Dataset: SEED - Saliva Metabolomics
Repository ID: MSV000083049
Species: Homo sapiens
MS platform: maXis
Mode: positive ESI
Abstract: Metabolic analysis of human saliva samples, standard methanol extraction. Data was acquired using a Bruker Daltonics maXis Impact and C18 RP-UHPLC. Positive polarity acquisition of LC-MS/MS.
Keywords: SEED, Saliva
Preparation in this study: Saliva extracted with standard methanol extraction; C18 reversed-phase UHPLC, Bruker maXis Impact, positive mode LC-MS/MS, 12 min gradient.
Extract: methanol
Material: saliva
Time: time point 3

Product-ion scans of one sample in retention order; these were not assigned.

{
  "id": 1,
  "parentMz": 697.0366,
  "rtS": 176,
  "ms2": {"70.068": 46,"115.090": 25,"127.091": 21,"129.106": 22,"155.086": 36,"157.102": 50,"185.097": 21,"195.119": 19,"198.130": 21,"226.126": 100,"244.137": 53,"283.150": 30,"323.182": 18,"337.162": 17,"341.194": 25,"354.189": 23,"380.241": 18,"451.245": 19}
}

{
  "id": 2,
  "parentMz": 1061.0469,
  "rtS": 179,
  "ms2": {"70.066": 17,"127.086": 54,"155.081": 100,"226.118": 39,"244.129": 42,"250.119": 24,"252.134": 38,"278.113": 14,"297.154": 17,"349.187": 19,"354.176": 31,"409.205": 14,"451.263": 32,"452.267": 14,"973.186": 16,"973.520": 18,"1022.534": 16,"1061.047": 87}
}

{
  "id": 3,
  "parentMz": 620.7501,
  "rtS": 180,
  "ms2": {"70.068": 64,"84.048": 36,"86.100": 41,"101.074": 22,"115.091": 44,"127.091": 28,"141.107": 34,"155.087": 33,"157.103": 51,"169.103": 32,"195.120": 22,"198.131": 25,"226.127": 100,"244.139": 28,"283.150": 33,"337.162": 21,"354.190": 25,"540.025": 42}
}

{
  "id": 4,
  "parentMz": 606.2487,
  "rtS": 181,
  "ms2": {"70.068": 62,"84.047": 25,"86.099": 41,"101.074": 18,"115.091": 22,"126.059": 21,"127.091": 33,"141.107": 25,"155.087": 34,"157.102": 19,"169.103": 28,"195.120": 23,"198.131": 21,"226.126": 100,"244.139": 18,"283.152": 24,"354.191": 26,"593.346": 23}
}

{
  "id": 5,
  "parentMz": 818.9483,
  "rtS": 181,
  "ms2": {"70.068": 30,"115.090": 19,"127.091": 36,"155.087": 51,"198.132": 17,"203.109": 20,"226.127": 100,"244.138": 18,"252.143": 18,"297.167": 34,"337.164": 18,"354.191": 37,"451.249": 16,"626.687": 27,"627.019": 29,"786.111": 36,"786.447": 38,"786.781": 30}
}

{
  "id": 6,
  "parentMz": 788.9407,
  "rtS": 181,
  "ms2": {"70.068": 28,"115.091": 22,"126.059": 18,"127.091": 53,"129.106": 15,"155.087": 71,"195.121": 18,"198.130": 19,"226.127": 100,"227.130": 14,"244.138": 30,"252.143": 22,"297.165": 28,"349.200": 17,"354.190": 24,"354.227": 14,"451.283": 33,"610.353": 18}
}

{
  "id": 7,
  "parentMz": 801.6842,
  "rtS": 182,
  "ms2": {"70.066": 36,"126.057": 37,"127.088": 54,"155.084": 100,"183.151": 36,"195.116": 36,"226.122": 81,"252.138": 47,"349.191": 32,"354.182": 36,"354.219": 23,"451.272": 48,"514.259": 39,"548.327": 28,"656.028": 65,"656.362": 83,"656.697": 51,"674.334": 27}
}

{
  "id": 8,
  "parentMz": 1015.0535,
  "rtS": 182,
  "ms2": {"127.089": 18,"155.084": 41,"226.122": 8,"244.133": 20,"252.138": 20,"349.192": 7,"354.183": 5,"451.273": 8,"548.328": 22,"549.331": 7,"777.367": 5,"791.453": 22,"792.457": 10,"937.511": 14,"938.014": 15,"938.516": 9,"1001.589": 5,"1015.053": 100}
}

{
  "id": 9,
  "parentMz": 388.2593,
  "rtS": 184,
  "ms2": {"87.046": 3,"89.061": 100,"90.064": 6,"120.083": 9,"133.087": 96,"134.090": 11,"136.078": 5,"145.030": 3,"163.041": 7,"177.057": 3,"177.114": 35,"178.118": 3,"195.126": 2,"221.140": 3,"283.179": 3,"327.206": 4,"371.231": 13,"372.240": 2}
}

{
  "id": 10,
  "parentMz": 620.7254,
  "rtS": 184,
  "ms2": {"86.098": 84,"148.064": 31,"181.062": 39,"201.127": 26,"229.121": 41,"245.080": 41,"312.161": 29,"328.120": 31,"340.157": 34,"409.178": 31,"412.189": 34,"427.190": 26,"444.217": 36,"455.184": 37,"477.994": 45,"540.013": 100,"542.218": 26,"558.023": 29}
}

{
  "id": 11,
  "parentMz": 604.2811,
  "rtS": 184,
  "ms2": {"86.097": 6,"133.063": 33,"136.077": 100,"137.080": 8,"185.057": 6,"213.053": 14,"230.079": 9,"231.065": 24,"248.090": 33,"249.163": 7,"251.107": 10,"279.101": 17,"303.151": 23,"320.176": 6,"328.665": 8,"493.262": 6,"504.225": 6,"521.254": 19}
}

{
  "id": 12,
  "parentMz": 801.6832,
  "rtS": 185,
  "ms2": {"86.098": 9,"133.063": 8,"136.077": 19,"155.083": 10,"226.122": 14,"248.090": 23,"249.163": 13,"250.122": 69,"251.122": 10,"277.159": 9,"278.117": 78,"279.105": 17,"363.208": 9,"391.203": 100,"392.201": 27,"411.156": 28,"524.242": 16,"554.268": 13}
}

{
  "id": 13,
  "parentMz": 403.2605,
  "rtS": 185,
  "ms2": {"86.097": 45,"87.056": 2,"87.101": 3,"128.109": 5,"136.077": 6,"173.130": 100,"174.133": 11,"199.184": 3,"201.126": 18,"203.142": 13,"250.122": 4}
}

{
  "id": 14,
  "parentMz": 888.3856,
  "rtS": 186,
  "ms2": {"136.077": 18,"202.085": 59,"248.091": 12,"249.163": 11,"277.158": 12,"279.101": 9,"337.155": 9,"365.151": 100,"366.153": 20,"411.156": 22,"433.214": 6,"450.242": 8,"478.236": 42,"479.239": 11,"524.241": 9,"641.301": 15,"756.331": 9,"888.385": 24}
}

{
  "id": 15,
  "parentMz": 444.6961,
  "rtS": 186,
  "ms2": {"110.073": 8,"133.061": 22,"136.077": 100,"137.080": 14,"157.063": 17,"167.044": 8,"174.089": 10,"185.058": 11,"188.071": 10,"199.184": 22,"202.084": 73,"203.089": 8,"227.177": 8,"231.061": 8,"249.164": 8,"320.130": 10,"365.150": 18,"442.190": 8}
}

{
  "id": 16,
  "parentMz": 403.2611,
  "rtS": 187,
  "ms2": {"86.098": 46,"87.057": 4,"87.101": 4,"110.072": 4,"120.082": 3,"128.110": 4,"136.078": 7,"146.067": 2,"173.131": 100,"174.134": 8,"201.126": 17,"202.128": 3,"203.141": 11,"226.123": 3,"233.094": 2,"250.125": 2}
}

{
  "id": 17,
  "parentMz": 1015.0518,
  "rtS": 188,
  "ms2": {"127.088": 17,"155.084": 40,"226.120": 7,"244.131": 27,"245.135": 6,"252.139": 15,"349.188": 6,"451.271": 11,"548.326": 26,"549.331": 9,"674.338": 7,"694.398": 7,"791.454": 20,"792.455": 11,"937.516": 17,"938.011": 16,"938.521": 12,"1015.054": 100}
}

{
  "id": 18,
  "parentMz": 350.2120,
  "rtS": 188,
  "ms2": {"84.080": 7,"86.099": 5,"110.071": 9,"120.083": 35,"130.070": 5,"135.046": 8,"145.028": 13,"163.041": 100,"175.080": 5,"176.075": 4,"178.092": 8,"181.171": 7,"187.038": 5,"213.081": 4,"251.151": 4,"264.091": 5}
}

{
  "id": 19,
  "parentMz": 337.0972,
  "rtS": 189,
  "ms2": {"89.039": 2,"110.072": 6,"117.034": 2,"135.046": 16,"136.049": 3,"145.030": 16,"163.041": 100,"164.045": 6,"285.118": 3,"313.107": 4,"331.123": 3}
}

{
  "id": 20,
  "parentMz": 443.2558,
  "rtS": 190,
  "ms2": {"70.066": 16,"72.082": 3,"110.073": 3,"127.088": 4,"142.088": 8,"163.042": 5,"169.100": 5,"183.152": 4,"187.110": 36,"188.112": 5,"215.108": 2,"229.157": 100,"230.160": 16}
}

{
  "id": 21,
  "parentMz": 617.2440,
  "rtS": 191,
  "ms2": {"72.082": 13,"84.045": 25,"86.098": 26,"101.072": 17,"120.082": 67,"163.042": 21,"166.088": 50,"185.166": 100,"213.163": 31,"231.116": 18,"244.134": 14,"276.140": 16,"277.120": 25,"413.985": 18,"455.992": 17,"476.003": 19,"540.013": 55,"558.021": 15}
}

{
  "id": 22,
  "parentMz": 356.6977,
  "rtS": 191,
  "ms2": {"98.097": 3,"110.071": 3,"117.036": 3,"120.081": 3,"135.046": 9,"136.075": 2,"145.031": 12,"163.041": 100,"164.044": 12,"337.097": 5}
}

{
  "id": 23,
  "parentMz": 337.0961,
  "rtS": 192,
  "ms2": {"110.073": 2,"117.035": 8,"135.045": 19,"145.030": 14,"163.041": 100,"164.044": 10}
}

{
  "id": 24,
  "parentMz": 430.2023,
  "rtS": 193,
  "ms2": {"89.061": 3,"91.055": 5,"119.050": 5,"120.082": 17,"133.087": 3,"136.077": 100,"137.080": 10,"166.088": 21,"167.091": 3,"175.089": 4,"192.104": 53,"193.107": 9,"202.089": 9,"221.131": 3,"237.126": 23,"238.130": 3,"265.121": 4,"267.137": 15}
}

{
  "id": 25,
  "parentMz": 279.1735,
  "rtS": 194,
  "ms2": {"86.095": 13,"103.055": 7,"120.082": 100,"131.002": 6,"135.046": 7,"144.081": 8,"163.040": 28,"173.059": 5,"204.081": 6}
}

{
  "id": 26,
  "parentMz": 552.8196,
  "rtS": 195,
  "ms2": {"70.066": 17,"136.076": 6,"157.110": 6,"170.131": 9,"184.129": 54,"195.116": 9,"225.172": 6,"233.157": 16,"242.200": 10,"270.195": 37,"279.137": 100,"280.139": 16,"281.183": 23,"329.709": 6,"335.212": 7,"367.250": 10,"529.315": 11,"544.283": 7}
}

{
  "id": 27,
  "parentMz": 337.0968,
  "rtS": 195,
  "ms2": {"89.039": 6,"111.045": 2,"117.035": 10,"135.045": 22,"145.030": 19,"163.041": 100,"164.043": 6,"176.119": 2,"218.121": 2,"297.083": 3}
}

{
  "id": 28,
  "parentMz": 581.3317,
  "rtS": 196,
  "ms2": {"70.066": 13,"195.115": 8,"197.106": 11,"213.142": 9,"214.133": 15,"247.169": 14,"261.166": 39,"279.137": 100,"280.140": 19,"295.694": 8,"309.692": 32,"310.195": 17,"327.216": 30,"358.222": 14,"358.723": 10,"424.271": 8,"529.319": 8,"544.284": 8}
}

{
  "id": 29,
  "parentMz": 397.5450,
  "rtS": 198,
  "ms2": {"70.067": 37,"84.046": 41,"110.072": 29,"112.089": 27,"118.067": 19,"140.084": 18,"144.083": 17,"146.062": 70,"159.094": 43,"163.040": 36,"188.072": 100,"198.124": 19,"226.119": 21,"246.149": 30,"249.148": 22,"266.175": 32,"277.145": 24,"294.170": 79}
}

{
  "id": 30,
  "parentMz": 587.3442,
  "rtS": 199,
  "ms2": {"157.099": 43,"173.130": 14,"185.094": 65,"201.125": 14,"254.116": 100,"255.119": 18,"272.127": 75,"298.179": 14,"339.205": 19,"349.190": 13,"357.217": 27,"367.201": 48,"368.205": 14,"385.211": 52,"386.215": 13,"470.300": 17,"498.296": 24,"587.344": 15}
}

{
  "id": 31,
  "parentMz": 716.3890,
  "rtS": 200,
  "ms2": {"167.083": 61,"185.094": 61,"280.168": 84,"298.179": 100,"365.149": 58,"383.160": 75,"383.269": 27,"401.170": 28,"411.264": 41,"468.250": 26,"478.234": 38,"496.245": 100,"497.248": 28,"500.312": 82,"514.255": 70,"609.330": 29,"627.340": 66,"716.389": 30}
}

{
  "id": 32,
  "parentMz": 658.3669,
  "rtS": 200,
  "ms2": {"279.136": 100,"280.139": 17,"324.206": 11,"330.188": 11,"338.204": 36,"338.705": 15,"368.208": 13,"372.733": 9,"386.730": 43,"387.232": 19,"435.257": 21,"435.757": 11,"453.298": 8,"481.292": 11,"519.302": 9,"544.281": 14,"578.345": 6,"658.367": 8}
}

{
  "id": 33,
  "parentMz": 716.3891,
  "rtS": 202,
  "ms2": {"157.098": 26,"167.083": 65,"185.093": 66,"280.168": 88,"298.179": 100,"365.149": 56,"383.159": 71,"383.268": 28,"401.170": 25,"411.263": 36,"468.249": 23,"478.234": 35,"496.244": 86,"497.248": 24,"500.312": 71,"514.255": 62,"627.340": 53,"716.387": 22}
}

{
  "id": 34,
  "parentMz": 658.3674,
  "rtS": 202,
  "ms2": {"70.066": 10,"195.115": 7,"279.137": 100,"280.139": 16,"324.206": 12,"330.188": 11,"338.203": 40,"338.705": 13,"368.207": 14,"372.732": 10,"386.730": 42,"387.232": 20,"435.258": 22,"435.759": 13,"453.298": 8,"481.293": 10,"519.301": 7,"544.281": 13}
}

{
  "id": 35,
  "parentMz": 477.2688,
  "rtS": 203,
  "ms2": {"70.066": 39,"110.071": 17,"112.088": 21,"155.084": 16,"163.039": 16,"195.115": 18,"197.105": 22,"214.130": 26,"229.157": 91,"252.135": 19,"279.137": 21,"286.176": 16,"311.188": 15,"429.229": 23,"446.255": 100,"447.258": 26,"474.249": 97,"475.252": 43}
}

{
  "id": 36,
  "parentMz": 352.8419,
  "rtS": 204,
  "ms2": {"70.066": 14,"84.082": 6,"93.045": 7,"110.072": 100,"112.089": 14,"120.082": 34,"121.083": 6,"145.030": 11,"147.045": 19,"152.084": 13,"167.094": 8,"177.057": 11,"178.059": 6,"179.094": 13,"197.104": 13,"225.099": 23,"310.157": 10,"324.154": 9}
}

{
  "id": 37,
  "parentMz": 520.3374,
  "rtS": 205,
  "ms2": {"87.044": 6,"89.061": 78,"90.063": 3,"110.072": 3,"120.081": 3,"131.072": 4,"133.087": 100,"134.091": 9,"163.039": 2,"175.095": 5,"177.113": 37,"178.117": 5,"221.141": 7,"327.207": 2,"366.136": 2,"503.309": 9,"504.316": 3}
}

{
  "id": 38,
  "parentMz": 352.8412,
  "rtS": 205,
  "ms2": {"70.066": 10,"83.061": 5,"110.072": 100,"111.073": 6,"112.089": 5,"120.082": 30,"147.045": 8,"152.083": 10,"163.039": 24,"167.090": 4,"168.085": 4,"197.105": 10,"208.076": 5,"225.098": 23,"226.099": 4,"242.126": 7,"252.153": 4,"258.160": 4}
}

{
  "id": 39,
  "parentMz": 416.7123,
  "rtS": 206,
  "ms2": {"70.066": 30,"110.072": 100,"120.081": 49,"140.083": 36,"148.091": 14,"155.094": 15,"198.113": 76,"212.113": 19,"235.120": 15,"241.131": 19,"263.140": 39,"272.150": 20,"277.142": 82,"294.170": 75,"388.174": 19,"395.218": 29,"405.231": 14,"406.187": 23}
}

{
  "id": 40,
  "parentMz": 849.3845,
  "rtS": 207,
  "ms2": {"101.072": 13,"136.076": 53,"181.099": 29,"264.136": 28,"267.135": 14,"275.105": 17,"292.131": 100,"293.134": 17,"375.170": 12,"393.181": 12,"403.164": 14,"420.191": 72,"421.194": 17,"540.249": 15,"558.261": 17,"583.255": 25,"684.303": 14,"849.385": 22}
}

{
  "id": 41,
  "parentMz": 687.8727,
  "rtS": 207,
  "ms2": {"70.066": 4,"155.083": 3,"163.040": 4,"229.156": 12,"252.137": 4,"268.143": 5,"286.178": 3,"309.663": 3,"383.232": 5,"434.238": 4,"480.284": 16,"481.290": 5,"496.759": 4,"497.261": 3,"618.315": 4,"631.332": 6,"631.831": 5,"687.872": 100}
}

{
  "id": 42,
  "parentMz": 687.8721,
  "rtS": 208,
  "ms2": {"70.066": 6,"163.040": 7,"229.157": 12,"240.147": 3,"252.136": 4,"268.142": 6,"286.179": 4,"383.231": 7,"434.236": 6,"480.286": 19,"481.288": 6,"496.760": 4,"497.259": 3,"618.317": 7,"631.329": 8,"631.830": 5,"632.331": 3,"687.871": 100}
}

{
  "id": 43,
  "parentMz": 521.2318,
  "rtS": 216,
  "ms2": {"106.051": 8,"110.072": 13,"120.080": 19,"129.104": 10,"135.045": 9,"136.076": 100,"137.078": 9,"145.028": 9,"145.061": 8,"163.039": 68,"163.073": 13,"164.042": 22,"165.046": 7,"225.100": 8,"283.102": 7,"315.162": 9,"329.158": 8,"358.239": 7}
}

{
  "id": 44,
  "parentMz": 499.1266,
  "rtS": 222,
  "ms2": {"86.101": 5,"98.098": 3,"110.072": 5,"120.080": 5,"129.104": 4,"131.086": 3,"135.045": 7,"136.076": 5,"145.029": 10,"163.040": 100,"164.042": 15,"212.107": 4,"286.190": 3,"309.089": 3,"319.084": 18,"320.092": 4,"497.218": 4,"497.282": 3}
}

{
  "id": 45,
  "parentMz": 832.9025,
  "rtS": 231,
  "ms2": {"70.065": 11,"136.075": 11,"163.040": 10,"193.099": 5,"199.108": 7,"227.103": 16,"229.155": 100,"230.158": 13,"233.127": 7,"244.129": 10,"278.113": 7,"339.202": 6,"355.162": 33,"356.165": 9,"389.182": 7,"446.205": 6,"583.307": 18,"584.307": 11}
}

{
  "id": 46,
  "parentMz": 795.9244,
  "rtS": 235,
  "ms2": {"70.066": 7,"166.086": 7,"212.140": 11,"226.120": 11,"229.155": 14,"263.139": 100,"264.141": 16,"295.175": 8,"323.171": 33,"324.174": 5,"411.715": 5,"446.249": 4,"474.246": 14,"552.302": 5,"585.302": 54,"586.305": 21,"725.371": 6,"795.919": 6}
}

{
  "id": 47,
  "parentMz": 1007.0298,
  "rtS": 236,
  "ms2": {"136.076": 1,"226.119": 1,"263.140": 5,"268.140": 1,"323.172": 3,"325.160": 1,"578.315": 1,"585.307": 7,"586.309": 3,"714.385": 1,"762.906": 1,"861.466": 1,"861.962": 1,"875.451": 1,"875.963": 1,"878.432": 1,"932.992": 1,"1007.030": 100}
}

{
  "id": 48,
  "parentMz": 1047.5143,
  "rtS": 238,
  "ms2": {"136.075": 5,"147.076": 15,"226.118": 10,"227.102": 8,"233.127": 5,"244.129": 100,"245.133": 13,"278.152": 5,"354.175": 4,"355.160": 13,"372.187": 4,"389.184": 19,"390.187": 5,"486.238": 5,"614.295": 6,"632.300": 6,"728.361": 5,"729.380": 5}
}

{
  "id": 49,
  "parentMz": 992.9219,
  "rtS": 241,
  "ms2": {"86.096": 24,"183.149": 47,"185.164": 17,"211.144": 88,"213.158": 19,"219.133": 66,"220.138": 14,"310.212": 100,"311.213": 16,"318.201": 20,"423.297": 31,"454.192": 19,"528.339": 99,"529.342": 29,"550.319": 25,"583.235": 28,"698.266": 29,"797.323": 19}
}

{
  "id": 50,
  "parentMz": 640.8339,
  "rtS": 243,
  "ms2": {"70.064": 6,"136.075": 7,"195.112": 3,"212.137": 5,"226.117": 6,"233.128": 5,"252.133": 3,"263.138": 54,"264.141": 12,"323.171": 11,"333.062": 100,"334.065": 8,"337.221": 3,"436.253": 4,"462.270": 5,"505.314": 6,"533.310": 7,"585.301": 6}
}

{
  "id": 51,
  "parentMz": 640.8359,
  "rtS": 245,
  "ms2": {"70.065": 17,"136.075": 13,"212.140": 14,"226.117": 9,"233.126": 12,"252.130": 8,"261.121": 8,"263.139": 100,"264.142": 17,"295.175": 6,"323.171": 18,"434.276": 7,"462.272": 8,"505.309": 14,"533.305": 21,"534.313": 8,"585.303": 10,"586.302": 7}
}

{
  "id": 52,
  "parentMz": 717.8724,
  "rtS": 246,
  "ms2": {"70.065": 12,"136.073": 5,"155.080": 11,"166.086": 7,"212.139": 8,"217.131": 4,"226.120": 6,"263.138": 100,"264.141": 16,"300.133": 6,"318.145": 6,"323.172": 12,"434.272": 6,"462.271": 7,"505.312": 6,"533.306": 15,"585.302": 13,"586.302": 8}
}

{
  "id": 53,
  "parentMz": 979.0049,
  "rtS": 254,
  "ms2": {"136.074": 15,"195.113": 15,"264.171": 13,"279.133": 25,"376.185": 64,"394.209": 16,"473.238": 100,"474.240": 20,"548.281": 16,"548.789": 14,"570.290": 61,"571.294": 20,"596.807": 31,"597.310": 20,"667.344": 68,"668.346": 26,"861.447": 79,"862.450": 40}
}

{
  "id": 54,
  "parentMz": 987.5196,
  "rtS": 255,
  "ms2": {"120.080": 25,"136.075": 37,"169.096": 33,"279.132": 24,"376.186": 93,"394.204": 30,"473.238": 92,"474.240": 26,"548.285": 24,"548.787": 22,"570.290": 62,"571.294": 23,"596.807": 36,"597.311": 29,"667.345": 88,"668.344": 25,"861.446": 100,"862.451": 41}
}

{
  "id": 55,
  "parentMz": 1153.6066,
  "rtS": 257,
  "ms2": {"195.112": 6,"279.133": 100,"280.137": 13,"544.275": 9,"662.364": 6,"817.758": 5,"818.095": 5,"835.434": 10,"875.962": 5,"885.470": 6,"885.972": 5,"934.498": 6,"982.523": 7,"983.024": 9,"983.520": 5,"1079.575": 11,"1080.074": 15,"1080.581": 9}
}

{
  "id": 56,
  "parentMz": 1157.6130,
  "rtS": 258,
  "ms2": {"70.065": 6,"167.117": 6,"195.111": 6,"279.133": 100,"280.136": 19,"544.274": 9,"641.328": 5,"662.864": 6,"818.094": 6,"835.431": 7,"836.437": 6,"875.965": 6,"983.027": 6,"983.525": 6,"1079.572": 9,"1080.077": 13,"1080.578": 11,"1081.083": 7}
}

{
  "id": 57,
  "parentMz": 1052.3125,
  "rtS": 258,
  "ms2": {"126.054": 9,"195.112": 10,"279.133": 100,"280.136": 19,"302.151": 11,"323.170": 12,"474.247": 10,"544.273": 11,"702.360": 9,"940.518": 14,"941.012": 16,"941.512": 14,"1006.547": 23,"1007.547": 13,"1008.548": 8,"1015.533": 15,"1016.034": 17,"1016.538": 15}
}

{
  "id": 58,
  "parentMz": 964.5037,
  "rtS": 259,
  "ms2": {"126.054": 15,"195.112": 19,"279.133": 26,"302.149": 20,"323.170": 27,"376.185": 100,"377.189": 22,"400.209": 16,"473.238": 91,"474.241": 41,"570.292": 54,"571.296": 20,"667.342": 60,"668.345": 25,"702.356": 16,"764.396": 14,"861.446": 55,"862.451": 30}
}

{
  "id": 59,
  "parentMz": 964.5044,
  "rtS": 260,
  "ms2": {"70.064": 15,"195.111": 24,"279.132": 37,"302.148": 19,"323.170": 33,"376.185": 100,"377.187": 23,"400.208": 16,"473.236": 94,"474.242": 50,"503.771": 14,"570.292": 51,"571.293": 23,"667.344": 67,"668.341": 24,"702.355": 15,"861.445": 52,"862.448": 24}
}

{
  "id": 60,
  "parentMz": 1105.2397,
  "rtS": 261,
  "ms2": {"195.112": 14,"279.133": 27,"376.185": 91,"377.188": 18,"473.237": 100,"474.243": 25,"570.290": 64,"571.293": 20,"667.341": 62,"668.343": 20,"714.377": 15,"817.757": 19,"818.093": 20,"818.426": 15,"850.445": 17,"850.776": 14,"861.447": 58,"862.451": 28}
}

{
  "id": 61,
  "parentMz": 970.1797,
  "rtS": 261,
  "ms2": {"195.113": 27,"279.133": 35,"323.168": 35,"376.185": 76,"377.190": 24,"400.208": 15,"411.720": 17,"473.238": 100,"474.243": 47,"503.772": 20,"570.291": 41,"571.297": 20,"667.342": 44,"668.344": 23,"702.352": 14,"764.397": 16,"861.450": 46,"862.449": 28}
}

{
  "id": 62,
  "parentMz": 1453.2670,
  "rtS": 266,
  "ms2": {"341.181": 5,"420.223": 5,"438.233": 24,"439.236": 6,"535.286": 40,"536.288": 13,"614.327": 14,"615.329": 6,"632.338": 26,"633.340": 11,"729.390": 100,"730.393": 47,"731.397": 13,"876.456": 10,"877.460": 6,"1258.997": 6,"1259.331": 8,"1259.665": 6}
}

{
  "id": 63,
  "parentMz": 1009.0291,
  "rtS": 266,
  "ms2": {"70.064": 16,"126.054": 24,"195.113": 18,"279.133": 100,"302.150": 28,"323.170": 14,"433.204": 21,"575.291": 14,"662.362": 15,"843.455": 16,"843.960": 18,"850.439": 27,"851.447": 16,"940.510": 26,"941.013": 31,"941.511": 20,"982.518": 16,"983.025": 17}
}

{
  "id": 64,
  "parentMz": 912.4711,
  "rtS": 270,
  "ms2": {"70.064": 28,"120.079": 26,"155.081": 40,"195.111": 36,"217.133": 24,"279.133": 38,"302.148": 41,"323.170": 40,"376.185": 100,"473.238": 76,"474.243": 31,"570.289": 63,"667.341": 86,"668.346": 30,"702.355": 24,"850.440": 44,"861.449": 57,"862.446": 26}
}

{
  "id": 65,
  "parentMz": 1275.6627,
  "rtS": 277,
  "ms2": {"195.112": 21,"233.127": 18,"438.232": 36,"535.285": 53,"614.326": 21,"632.336": 29,"696.369": 58,"697.373": 30,"729.390": 100,"730.392": 45,"860.444": 18,"1018.531": 19,"1024.526": 26,"1121.250": 26,"1121.586": 45,"1121.921": 50,"1122.257": 49,"1122.589": 29}
}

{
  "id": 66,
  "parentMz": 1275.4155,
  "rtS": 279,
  "ms2": {"167.118": 20,"195.112": 25,"438.233": 50,"535.287": 50,"536.286": 22,"614.324": 22,"632.339": 37,"696.369": 67,"697.373": 39,"729.391": 100,"730.394": 34,"860.949": 20,"1018.531": 25,"1024.522": 23,"1121.587": 39,"1121.923": 74,"1122.258": 42,"1122.591": 25}
}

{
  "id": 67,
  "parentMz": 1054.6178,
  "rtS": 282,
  "ms2": {"86.096": 18,"136.075": 48,"199.180": 33,"211.144": 21,"227.175": 46,"231.171": 17,"258.107": 26,"292.129": 58,"390.238": 20,"421.172": 39,"441.306": 38,"518.296": 25,"534.256": 21,"619.342": 16,"647.337": 70,"648.342": 25,"956.540": 19,"1054.616": 100}
}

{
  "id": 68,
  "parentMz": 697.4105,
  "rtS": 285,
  "ms2": {"70.064": 6,"86.095": 3,"117.090": 3,"136.077": 5,"177.114": 5,"211.144": 3,"213.159": 5,"219.133": 4,"267.132": 100,"268.135": 16,"310.212": 3,"352.223": 11,"353.225": 5,"380.218": 75,"381.219": 15,"382.221": 4,"479.286": 27,"480.288": 6}
}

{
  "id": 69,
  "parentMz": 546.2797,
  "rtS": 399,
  "ms2": {"86.096": 5,"104.107": 28,"124.999": 4,"184.072": 100,"185.076": 7,"258.109": 3,"339.289": 6,"340.290": 2,"441.236": 4,"459.247": 12,"460.252": 3,"528.346": 6,"546.280": 2}
}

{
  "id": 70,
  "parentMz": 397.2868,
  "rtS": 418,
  "ms2": {"80.947": 2,"82.066": 4,"83.050": 2,"297.234": 20,"298.221": 23,"299.224": 7,"300.214": 3,"323.252": 3,"335.250": 6,"336.255": 2,"351.279": 6,"361.267": 7,"362.261": 2,"379.277": 81,"380.281": 24,"381.274": 11,"395.275": 2,"397.286": 100}
}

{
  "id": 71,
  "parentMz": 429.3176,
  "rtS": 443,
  "ms2": {"184.070": 4,"311.293": 12,"339.222": 2,"429.317": 100}
}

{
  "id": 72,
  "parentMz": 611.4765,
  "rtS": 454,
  "ms2": {"89.058": 3,"155.009": 2,"173.020": 4,"177.111": 2,"415.253": 2,"425.396": 15,"426.400": 4,"438.389": 4,"555.378": 5,"556.369": 3,"609.350": 3,"611.476": 100}
}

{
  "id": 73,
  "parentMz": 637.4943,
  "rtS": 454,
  "ms2": {"595.174": 6,"619.482": 4,"622.470": 8,"637.493": 100}
}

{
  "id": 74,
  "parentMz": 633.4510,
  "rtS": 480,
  "ms2": {"184.071": 10,"277.136": 2,"545.355": 2,"631.530": 2,"631.570": 2,"633.452": 100}
}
